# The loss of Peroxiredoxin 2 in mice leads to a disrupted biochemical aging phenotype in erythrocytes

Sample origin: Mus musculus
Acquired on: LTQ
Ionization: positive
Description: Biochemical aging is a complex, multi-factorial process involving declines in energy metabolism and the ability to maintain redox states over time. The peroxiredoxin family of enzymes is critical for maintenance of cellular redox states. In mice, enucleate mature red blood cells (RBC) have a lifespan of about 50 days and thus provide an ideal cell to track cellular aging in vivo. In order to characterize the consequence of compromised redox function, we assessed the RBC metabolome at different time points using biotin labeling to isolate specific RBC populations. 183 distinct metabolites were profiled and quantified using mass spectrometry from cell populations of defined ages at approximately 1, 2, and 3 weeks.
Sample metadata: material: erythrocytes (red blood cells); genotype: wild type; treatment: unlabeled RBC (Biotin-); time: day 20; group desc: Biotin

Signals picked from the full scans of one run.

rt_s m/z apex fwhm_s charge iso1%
309 362.1 1.4e5 2 1 31
309 404.0 1.3e5 1 - -
309 428.4 4.0e5 1 1 31
309 477.9 8.6e4 3 - -
309 411.4 8.3e4 3 - -
310 246.0 5.1e6 2 1 14
310 277.9 3.5e6 2 1 16
310 229.1 1.7e6 2 1 15
310 283.2 1.3e6 2 1 20
310 277.2 8.5e5 1 - -
310 762.4 5.1e5 2 1 50
310 700.7 1.2e5 2 1 43
310 260.0 1.1e5 2 - -
310 251.2 4.0e5 2 1 15
310 794.2 1.2e5 3 1 44
310 435.1 9.0e4 7 - -
311 732.3 2.1e5 2 1 41
311 810.8 1.1e5 2 - -
311 435.4 9.1e4 4 - -
311 398.2 8.5e4 2 - -
311 354.2 1.5e7 2 1 20
311 359.3 6.1e6 2 1 22
311 336.8 1.1e6 1 1 11
311 368.3 9.5e4 2 - -
311 389.3 2.1e5 2 - -
311 384.2 1.8e5 4 - -
312 324.3 2.3e7 2 1 22
312 323.4 1.8e6 3 - -
312 646.3 3.9e5 2 - -
312 668.4 3.7e5 3 - -
312 377.3 2.1e5 3 - -
312 340.3 1.3e5 3 - -
312 645.3 1.1e5 3 - -
312 442.4 9.5e4 2 - -
312 323.6 3.4e6 3 - -
312 647.1 2.7e6 1 1 37
312 346.3 2.4e6 2 1 24
312 669.2 1.9e6 2 1 38
312 746.4 1.2e6 2 1 55
312 777.8 2.7e5 3 1 62
312 322.3 2.7e5 2 - -
312 345.4 2.7e5 2 - -
312 340.8 2.7e5 3 - -
312 763.8 1.6e5 2 1 61
312 836.5 8.6e4 2 - -
313 276.0 8.3e4 2 - -
314 760.4 1.4e5 1 1 44
314 426.1 1.3e5 1 1 37
314 411.4 1.2e5 10 - -
314 413.3 8.8e4 4 - -
314 811.2 2.7e5 3 - -
314 375.3 2.6e5 2 - -
314 394.4 1.6e5 4 - -
314 805.0 1.1e5 3 1 56
314 806.4 1.1e5 4 1 52
314 278.2 9.3e4 3 - -
314 431.3 9.1e4 2 - -
314 260.0 3.1e5 2 1 23
314 297.3 1.8e5 2 1 17
314 243.2 1.6e5 2 - -
314 362.1 1.3e5 2 1 34
314 367.3 1.1e5 3 - -
314 292.1 8.9e4 2 - -
314 258.2 8.7e4 2 - -
314 291.4 8.4e4 3 - -
314 358.1 8.2e4 4 - -
315 546.3 8.6e4 2 - -
315 774.4 1.9e5 2 1 43
315 646.6 8.3e4 2 1 37
317 313.1 2.1e5 2 1 31
317 322.3 1.8e5 2 - -
317 752.6 1.7e5 2 1 39
317 423.1 3.5e5 4 1 29
317 335.2 2.0e5 2 1 35
317 331.0 1.6e5 2 - -
317 372.0 1.4e5 2 1 25
317 747.3 8.7e4 2 - -
317 290.1 1.4e5 1 - -
317 445.3 1.2e5 10 - -
318 279.0 7.7e5 2 1 18
318 435.6 3.7e5 4 1 29
318 337.9 1.5e5 2 1 28
318 301.2 1.4e5 2 - -
318 719.3 1.3e5 1 1 48
318 713.0 1.0e5 2 - -
318 295.2 9.5e4 3 - -
318 441.3 3.5e5 4 1 30
318 863.0 2.7e5 3 1 39
318 857.3 1.1e5 5 1 74
318 386.2 9.6e4 2 - -
318 834.5 9.1e4 10 - -
318 419.1 1.2e6 4 1 28
318 858.9 5.1e5 3 1 47
318 853.6 2.8e5 3 1 35
318 857.6 1.5e5 4 - -
318 311.3 1.3e5 2 - -
318 198.2 1.2e5 21 - -
318 862.3 1.1e5 4 - -
318 422.4 8.8e4 5 - -
319 274.0 5.7e5 2 1 15
